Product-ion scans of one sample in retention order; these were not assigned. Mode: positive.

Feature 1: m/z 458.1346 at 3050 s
  413.1342 | 1000
  440.1242 | 505
  439.0562 | 386
  350.0658 | 181
  440.0579 | 156
  431.1024 | 97
  413.0777 | 74
  120.0237 | 68
  395.1251 | 55
  440.0030 | 44
  440.3371 | 37
  439.3437 | 36
  439.0960 | 24
  115.8429 | 23
  424.7668 | 23
  117.0302 | 23
  150.8618 | 22
  382.9945 | 22
  305.7713 | 21
  234.0032 | 21
  249.2259 | 21
  119.9413 | 19
  227.1635 | 19

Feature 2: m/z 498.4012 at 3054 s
  391.7433 | 1000
  392.2450 | 418
  216.1230 | 130
  392.7467 | 103
  291.1932 | 62
  432.7830 | 46
  298.2018 | 37
  481.1277 | 29
  411.1631 | 26
  285.1852 | 24
  455.0302 | 24
  416.2276 | 24
  433.2859 | 21
  481.3027 | 15
  312.1252 | 15
  390.1067 | 14
  476.4905 | 14
  290.1320 | 14
  200.1873 | 13
  476.2323 | 13
  196.7889 | 13
  149.8988 | 12
  209.1021 | 12
  226.8792 | 12
  190.0045 | 12
  305.7141 | 12
  154.9174 | 11
  149.8616 | 11
  228.0193 | 11

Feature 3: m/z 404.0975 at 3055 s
  372.2472 | 1000
  371.2442 | 841
  386.0829 | 219
  370.2410 | 170
  339.2181 | 156
  120.0235 | 149
  340.2206 | 125
  359.2070 | 124
  359.0579 | 117
  377.0527 | 73
  369.2409 | 69
  269.7729 | 67
  381.2554 | 66
  206.1985 | 64
  363.7858 | 61
  272.6967 | 61
  346.1697 | 59
  343.1412 | 57
  227.0445 | 57
  223.2720 | 56
  213.8245 | 52
  216.8801 | 52
  350.0629 | 51
  221.8299 | 51
  368.3545 | 49
  112.0785 | 48

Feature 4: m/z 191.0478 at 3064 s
  145.9900 | 1000
  175.0488 | 372
  129.9586 | 240
  144.9821 | 168
  116.9871 | 108
  120.0237 | 96
  145.0271 | 65
  163.0376 | 63
  116.9957 | 56
  119.0112 | 56
  164.0007 | 53
  163.0501 | 48
  119.0030 | 38
  147.0420 | 31
  78.9944 | 26
  148.0384 | 26
  165.0358 | 25
  68.8948 | 24
  62.0525 | 24
  81.9389 | 22
  96.9920 | 21
  116.0496 | 21

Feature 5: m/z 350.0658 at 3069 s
  322.0345 | 1000
  304.0241 | 177
  350.0660 | 150
  323.0378 | 35
  340.0451 | 17

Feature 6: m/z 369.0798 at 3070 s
  350.0662 | 1000
  351.0695 | 858
  337.2123 | 311
  210.1491 | 25
  340.0460 | 21
  322.0349 | 20
  323.0381 | 16
  228.1595 | 13
  359.2136 | 13
  242.1754 | 13
  227.1754 | 13

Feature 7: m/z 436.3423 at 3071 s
  336.2282 | 1000
  337.2316 | 822
  226.1914 | 528
  418.3257 | 372
  417.3223 | 269
  209.1650 | 263
  227.1948 | 229
  210.1490 | 224
  210.1682 | 110
  211.1521 | 71
  335.2436 | 52
  228.1597 | 43
  357.8767 | 37
  328.6907 | 37
  250.1544 | 35
  326.2806 | 34
  229.1627 | 28
  309.2534 | 26
  182.1543 | 22
  308.2686 | 17
  120.0232 | 17
  355.8799 | 16
  166.1596 | 14
  356.8938 | 13
  183.1572 | 11
  274.2469 | 10
  321.9223 | 10

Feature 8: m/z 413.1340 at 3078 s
  396.0691 | 1000
  395.0663 | 787
  396.1275 | 649
  386.0664 | 179
  369.0791 | 176
  305.1159 | 109
  175.0026 | 99
  397.0693 | 92
  120.0236 | 90
  304.0241 | 79
  378.1165 | 70
  342.0955 | 68
  385.1656 | 64
  341.0920 | 55
  320.1030 | 52
  342.0779 | 52
  324.0848 | 49
  306.0760 | 49
  404.7861 | 41
  387.0694 | 39
  385.0819 | 39
  386.1690 | 38
  323.0820 | 36
  306.1212 | 33
  368.0743 | 32
  370.0908 | 27
  413.1301 | 25
  202.0493 | 23
  279.0293 | 22
  305.0288 | 22
  213.0663 | 20
  405.2953 | 20
  404.2928 | 19
  252.8924 | 18
  253.0856 | 17
  301.3561 | 17

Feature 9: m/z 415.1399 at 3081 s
  397.2697 | 1000
  355.2227 | 652
  337.2122 | 438
  373.2333 | 133
  396.0692 | 46
  227.1755 | 29
  228.1594 | 19
  210.1489 | 15
  259.2017 | 14
  270.2062 | 13
  287.2329 | 13
  397.2285 | 12
  383.2176 | 10

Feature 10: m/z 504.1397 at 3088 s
  459.1383 | 1000
  485.0755 | 330
  411.0972 | 230
  486.0810 | 214
  458.1323 | 120
  334.7275 | 108
  395.0658 | 103
  475.0920 | 79
  459.2805 | 78
  412.0455 | 76
  485.1808 | 73
  431.1023 | 59
  485.9112 | 54
  411.0646 | 51
  487.0946 | 47
  432.0404 | 45
  458.0685 | 39
  459.0734 | 39
  458.2634 | 35
  280.8581 | 35
  237.0650 | 34
  157.1569 | 34
  499.5224 | 33
  375.7549 | 32
  277.0399 | 32
  129.8387 | 32
  170.0862 | 32
  218.9062 | 31
  293.1037 | 31
  195.2382 | 31
  357.9981 | 28

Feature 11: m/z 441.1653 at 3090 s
  413.0769 | 1000
  412.0930 | 143
  422.1136 | 111
  423.0611 | 101
  395.0665 | 58
  423.1171 | 41
  202.0499 | 37
  414.0805 | 33
  394.0825 | 17
  366.0872 | 11
  396.0702 | 11

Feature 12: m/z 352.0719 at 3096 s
  323.0380 | 1000
  324.0402 | 974
  322.0347 | 101
  305.0275 | 94
  306.0295 | 74
  341.0485 | 23
  342.0506 | 19
  304.0239 | 18
  120.0236 | 14

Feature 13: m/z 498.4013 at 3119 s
  391.7434 | 1000
  392.2453 | 481
  216.1230 | 159
  392.7464 | 122
  291.1938 | 66
  432.7833 | 52
  404.7514 | 46
  298.2015 | 45
  291.6952 | 35
  285.1844 | 30
  481.1309 | 19
  481.1130 | 19
  433.2836 | 19
  217.1259 | 17
  405.2512 | 17
  411.1683 | 16
  485.2832 | 15
  341.4148 | 14
  299.0565 | 14
  260.0370 | 13
  141.9105 | 13
  193.0101 | 12
  197.1916 | 12
  324.9406 | 11
  192.1308 | 11
  157.0495 | 11
  152.1889 | 11
  462.2928 | 11
  202.7890 | 10

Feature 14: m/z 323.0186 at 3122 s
  304.0241 | 1000
  305.0275 | 292
  295.0237 | 137
  323.0186 | 108
  251.0339 | 96
  306.0760 | 19
  294.0396 | 14
  223.0389 | 12

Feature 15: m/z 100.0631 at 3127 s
  72.0682 | 1000
  54.4825 | 46
  73.2178 | 43
  87.4745 | 42
  66.6436 | 42
  66.1246 | 40
  94.5809 | 39
  63.9827 | 39
  72.0043 | 38
  81.5682 | 37
  81.4820 | 36
  68.4585 | 36
  52.3734 | 35
  80.1631 | 35
  72.2984 | 34
  64.1344 | 32

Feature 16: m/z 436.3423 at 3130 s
  336.2282 | 1000
  337.2316 | 567
  226.1914 | 518
  417.3224 | 303
  209.1649 | 269
  418.3257 | 259
  210.1489 | 212
  227.1949 | 170
  210.1684 | 71
  211.1520 | 52
  335.2440 | 48
  228.1595 | 43
  309.2534 | 36
  326.2807 | 24
  182.1539 | 23
  308.2697 | 17
  166.1591 | 16
  229.1630 | 15
  120.0238 | 12
  373.1867 | 12
  391.3425 | 11
  324.2646 | 11
  192.1384 | 11
  310.2574 | 10

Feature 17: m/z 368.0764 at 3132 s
  351.0692 | 1000
  350.0660 | 894
  337.2122 | 651
  210.1489 | 59
  242.1751 | 36
  228.1594 | 23
  227.1758 | 20
  323.0384 | 20
  322.0346 | 17
  368.0762 | 14

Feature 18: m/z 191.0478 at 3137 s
  145.9899 | 1000
  175.0488 | 429
  129.9585 | 192
  144.9821 | 129
  145.0272 | 93
  120.0235 | 85
  116.9872 | 62
  163.0377 | 60
  163.0503 | 52
  116.9958 | 52
  119.0025 | 48
  164.0001 | 42
  119.0112 | 37
  136.0056 | 36
  163.0568 | 24
  148.0394 | 23
  119.9950 | 22
  53.0467 | 21
  78.0661 | 20
  65.9114 | 20
  69.9053 | 19
  113.0219 | 18
  170.2224 | 18
  93.9326 | 17
  119.1466 | 17
  144.8704 | 17

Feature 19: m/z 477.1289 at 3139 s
  384.0503 | 1000
  459.0990 | 422
  368.0767 | 327
  450.0608 | 300
  405.0862 | 253
  460.0843 | 251
  449.0780 | 233
  302.1046 | 161
  175.0022 | 144
  408.0497 | 135
  120.0238 | 127
  442.0756 | 99
  421.0417 | 94
  459.0680 | 88
  385.0540 | 86
  432.0862 | 80
  378.0402 | 79
  405.1215 | 76
  440.0659 | 67
  163.0082 | 66
  433.2677 | 61
  416.4267 | 59
  312.6832 | 58
  325.2833 | 58
  383.0647 | 58
  408.3399 | 57
  222.8427 | 56
  431.0359 | 55
  157.8325 | 55
  401.3520 | 55
  285.2333 | 54
  364.3996 | 53
  138.9958 | 50

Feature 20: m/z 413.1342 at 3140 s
  396.0521 | 1000
  396.1272 | 590
  386.0661 | 538
  395.0662 | 483
  369.0796 | 336
  397.0544 | 231
  175.0024 | 203
  342.0762 | 147
  387.0699 | 86
  378.1163 | 84
  368.0768 | 62
  305.1157 | 62
  304.0239 | 56
  120.0235 | 50
  279.0286 | 48
  385.1662 | 47
  306.0748 | 45
  341.0922 | 37
  385.0812 | 35
  266.0444 | 32
  369.2382 | 31
  306.1231 | 31
  320.1044 | 30
  304.1056 | 28
  343.0801 | 27
  382.2335 | 25
  386.1687 | 24
  323.0825 | 24
  404.7826 | 24
  404.2785 | 21
  395.7785 | 19
  370.0928 | 19
  369.1259 | 18
  370.0740 | 17
  314.0793 | 17
  337.2117 | 16

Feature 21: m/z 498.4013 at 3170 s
  391.7450 | 1000
  480.1286 | 224
  216.1237 | 126
  291.1945 | 113
  453.3448 | 83
  470.0407 | 66
  284.6840 | 64
  432.7871 | 51
  481.1020 | 46
  409.0245 | 42
  405.0828 | 35
  152.0289 | 35
  275.9109 | 30
  130.9963 | 30
  222.1336 | 29
  292.9500 | 29
  207.2409 | 29
  318.7310 | 29
  146.1764 | 29
  419.0685 | 27
  332.2626 | 27
  179.8660 | 27
  250.8152 | 27
  414.8781 | 27
  222.2014 | 27
  417.5019 | 26
  295.2227 | 24
  154.1251 | 24

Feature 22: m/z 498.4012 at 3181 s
  391.7436 | 1000
  392.2456 | 405
  216.1228 | 129
  291.1941 | 87
  392.7465 | 68
  298.2009 | 45
  455.0293 | 44
  411.1635 | 40
  432.7834 | 37
  481.1011 | 27
  484.7267 | 22
  319.0836 | 21
  411.7728 | 21
  173.1197 | 20
  492.2943 | 20
  169.9379 | 19
  433.3666 | 19
  272.8382 | 19
  455.0892 | 18
  365.7305 | 18
  249.8036 | 18
  181.8757 | 17
  262.7038 | 17
  310.9644 | 16
  170.9993 | 15

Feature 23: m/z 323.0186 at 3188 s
  304.0241 | 1000
  305.0275 | 290
  295.0237 | 140
  323.0186 | 125
  251.0339 | 102
  306.0757 | 13
  223.0391 | 12

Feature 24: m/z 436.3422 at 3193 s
  336.2281 | 1000
  337.2316 | 703
  226.1914 | 552
  418.3256 | 302
  417.3222 | 277
  209.1649 | 270
  210.1489 | 203
  227.1947 | 190
  210.1683 | 98
  335.2436 | 55
  211.1521 | 51
  228.1595 | 39
  309.2527 | 31
  373.1858 | 30
  229.1626 | 29
  326.2802 | 29
  182.1543 | 25
  120.0238 | 22
  357.8748 | 20
  325.2963 | 19
  308.2700 | 17
  273.1320 | 12

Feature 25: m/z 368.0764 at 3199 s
  351.0694 | 1000
  350.0661 | 612
  337.2122 | 522
  210.1490 | 49
  228.1597 | 26
  242.1753 | 25
  227.1756 | 19
  323.0377 | 18
  322.0346 | 14

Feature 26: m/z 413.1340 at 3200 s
  396.0694 | 1000
  396.1274 | 564
  395.0662 | 344
  369.0797 | 182
  175.0026 | 105
  397.0703 | 97
  386.0688 | 96
  306.1001 | 79
  378.1164 | 75
  342.0955 | 73
  306.0762 | 64
  324.0847 | 50
  304.0245 | 37
  342.0777 | 35
  368.0764 | 34
  305.1182 | 32
  323.0818 | 32
  404.7809 | 31
  307.1086 | 31
  321.0884 | 30
  386.1507 | 29
  320.1037 | 28
  404.2870 | 27
  305.0912 | 26
  120.0238 | 23
  385.1674 | 23
  387.0721 | 23
  341.0920 | 21
  396.4209 | 21
  404.7996 | 18
  351.0697 | 18
  385.0808 | 18
  396.7621 | 18
  353.7971 | 16
  245.2261 | 15
  370.0642 | 14

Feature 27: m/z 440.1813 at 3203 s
  413.0770 | 1000
  412.0930 | 691
  422.1135 | 519
  396.1270 | 230
  395.0665 | 214
  423.1167 | 179
  202.0499 | 175
  414.0805 | 157
  394.0820 | 84
  366.0877 | 53
  265.0604 | 44
  359.8752 | 40
  396.0704 | 38
  334.7277 | 35
  391.7435 | 28
  423.0631 | 26
  331.0714 | 22
  395.1246 | 22
  203.0528 | 22
  367.0863 | 20
  174.0548 | 17
  397.0817 | 14
  360.8772 | 13
  174.0187 | 11

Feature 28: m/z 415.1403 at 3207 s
  369.2384 | 1000
  383.2542 | 819
  337.2121 | 395
  396.0695 | 174
  397.2695 | 163
  397.0712 | 126
  383.2172 | 121
  397.1442 | 87
  259.2010 | 84
  397.1261 | 74
  370.0815 | 67
  306.0770 | 63
  227.1755 | 35
  306.1015 | 33
  397.2334 | 28
  242.1746 | 27
  210.1493 | 26
  355.2236 | 25
  256.1905 | 24
  387.0972 | 24
  386.1500 | 22
  351.2283 | 22
  379.1285 | 20
  369.0826 | 20
  120.0239 | 20
  201.2530 | 20
  228.1610 | 20
  307.1077 | 18
  310.8831 | 18
  143.9555 | 17
  361.2170 | 17
  398.0718 | 16
  314.9720 | 16
  246.9502 | 16
  145.1796 | 15
  241.1895 | 15

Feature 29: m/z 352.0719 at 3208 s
  323.0379 | 1000
  324.0401 | 695
  305.0275 | 105
  322.0347 | 97
  306.0298 | 59
  341.0483 | 27
  342.0511 | 17
  304.0240 | 15

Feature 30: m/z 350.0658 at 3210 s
  322.0345 | 1000
  304.0241 | 169
  350.0659 | 138
  323.0379 | 25
  340.0450 | 20

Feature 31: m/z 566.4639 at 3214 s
  453.3438 | 1000
  557.4219 | 571
  557.9243 | 371
  435.3331 | 194
  454.3466 | 175
  549.0914 | 126
  521.0967 | 104
  474.1073 | 80
  548.4161 | 48
  521.1459 | 47
  280.6931 | 47
  273.7610 | 41
  451.8851 | 40
  150.9231 | 39
  355.1142 | 39
  202.1080 | 38
  548.9200 | 37
  548.0877 | 37
  420.9178 | 37
  412.2670 | 36
  160.9634 | 36
  307.2542 | 35
  382.3148 | 35
  514.9844 | 34
  248.0275 | 34
  276.9171 | 34
  187.1071 | 33
  292.7769 | 33
  489.0507 | 33

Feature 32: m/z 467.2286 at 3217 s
  449.3122 | 1000
  423.0638 | 931
  421.9954 | 750
  449.0762 | 267
  439.0552 | 250
  354.2381 | 217
  377.0094 | 216
  337.2119 | 207
  450.0239 | 192
  440.0057 | 173
  374.9828 | 138
  449.3481 | 127
  450.0808 | 126
  448.9964 | 112
  379.0136 | 106
  404.9936 | 92
  424.0466 | 88
  449.1095 | 82
  441.0726 | 77
  378.0070 | 56
  361.8521 | 46
  336.2297 | 46
  265.9414 | 43
  184.8311 | 43
  283.1526 | 43
  360.2767 | 43
  411.0982 | 43
  370.1619 | 38

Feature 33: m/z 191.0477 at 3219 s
  145.9900 | 1000
  175.0489 | 500
  129.9586 | 183
  145.0270 | 142
  163.0375 | 103
  144.9825 | 100
  120.0235 | 86
  116.9871 | 84
  164.0014 | 75
  173.0629 | 72
  119.0111 | 56
  62.0265 | 54
  168.9123 | 49
  173.0960 | 44
  184.0558 | 43
  99.1222 | 43
  112.1223 | 43
  157.0255 | 41

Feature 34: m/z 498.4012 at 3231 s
  391.7434 | 1000
  480.1274 | 287
  453.3438 | 118
  216.1232 | 100
  470.0383 | 86
  432.7816 | 74
  291.1935 | 72
  481.1017 | 71
  409.0256 | 61
  481.3349 | 40
  404.7485 | 37
  298.1995 | 36
  489.5980 | 32
  387.8970 | 31
  352.8152 | 31
  278.7155 | 30
  475.2213 | 29
  425.4579 | 29
  414.4861 | 29
  214.8721 | 29
  288.7312 | 29
  352.2502 | 27
  236.8401 | 25
  380.0234 | 24

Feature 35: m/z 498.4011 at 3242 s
  391.7434 | 1000
  392.2449 | 483
  216.1233 | 172
  291.1936 | 128
  392.7458 | 128
  404.7502 | 49
  291.6959 | 42
  481.1046 | 41
  411.1667 | 33
  298.2017 | 32
  455.0342 | 32
  312.9468 | 29
  220.2656 | 29
  217.1259 | 28
  366.9543 | 25
  346.2191 | 25
  302.0366 | 24
  147.8938 | 23
  390.9066 | 21

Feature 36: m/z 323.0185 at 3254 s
  304.0240 | 1000
  305.0275 | 259
  295.0237 | 120
  323.0186 | 106
  251.0339 | 91
  294.0396 | 54
  306.0759 | 13
  223.0388 | 11

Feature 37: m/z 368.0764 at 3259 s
  351.0694 | 1000
  350.0662 | 915
  337.2122 | 259
  210.1489 | 23
  323.0379 | 21
  322.0346 | 20
  242.1753 | 13
  359.2143 | 13
  368.0768 | 11

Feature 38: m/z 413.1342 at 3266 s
  396.0694 | 1000
  396.1274 | 999
  369.0800 | 592
  395.0662 | 546
  306.0757 | 104
  397.0709 | 93
  378.1157 | 88
  368.0773 | 70
  175.0025 | 65
  342.0953 | 57
  324.0850 | 55
  386.0728 | 52
  305.1168 | 48
  306.1003 | 45
  321.0861 | 45
  385.1662 | 42
  320.1028 | 41
  396.4209 | 40
  385.0831 | 37
  405.2835 | 37
  404.7908 | 34
  305.0920 | 33
  279.0284 | 30
  404.2882 | 30
  120.0236 | 29
  202.0493 | 29
  323.0806 | 28
  305.0222 | 24
  325.1817 | 24
  370.0841 | 24
  174.0185 | 23
  306.1216 | 23
  367.0917 | 20
  192.9220 | 20
  159.0690 | 19
  158.0116 | 19

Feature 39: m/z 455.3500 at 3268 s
  437.3392 | 1000
  436.3365 | 946
  210.1682 | 235
  209.1649 | 224
  337.2315 | 205
  427.0562 | 104
  427.0923 | 100
  336.2281 | 76
  226.1914 | 74
  338.2343 | 71
  227.1949 | 68
  418.3257 | 57
  210.1488 | 48
  435.3331 | 44
  211.1523 | 44
  211.1715 | 30
  419.3290 | 27
  327.2832 | 23
  344.3101 | 20
  399.0611 | 19
  399.0978 | 14
  409.0465 | 13
  326.2809 | 12
  229.1626 | 12
  228.1597 | 10

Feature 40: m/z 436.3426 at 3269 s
  336.2282 | 1000
  337.2316 | 806
  226.1915 | 548
  418.3257 | 371
  417.3223 | 332
  227.1949 | 255
  209.1649 | 249
  210.1490 | 221
  210.1682 | 100
  211.1523 | 64
  228.1596 | 62
  335.2450 | 41
  309.2534 | 39
  326.2797 | 34
  166.1591 | 30
  325.2962 | 23
  182.1543 | 23
  229.1625 | 23
  310.2566 | 19
  308.2707 | 18
  318.2179 | 16
  327.2828 | 15
  391.3423 | 12
  183.1856 | 11
  309.2748 | 11
  227.1745 | 10

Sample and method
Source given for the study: environmental samples
Instrument: LTQ Orbitrap Velos Pro
Study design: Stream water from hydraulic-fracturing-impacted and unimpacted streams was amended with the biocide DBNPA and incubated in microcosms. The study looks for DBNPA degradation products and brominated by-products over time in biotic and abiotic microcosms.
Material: stream water
Health: hydraulic fracturing unimpacted
Setting: East Elk stream
Treatment: DBNPA biocide
Time: day 21
Microcosm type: biotic
Title: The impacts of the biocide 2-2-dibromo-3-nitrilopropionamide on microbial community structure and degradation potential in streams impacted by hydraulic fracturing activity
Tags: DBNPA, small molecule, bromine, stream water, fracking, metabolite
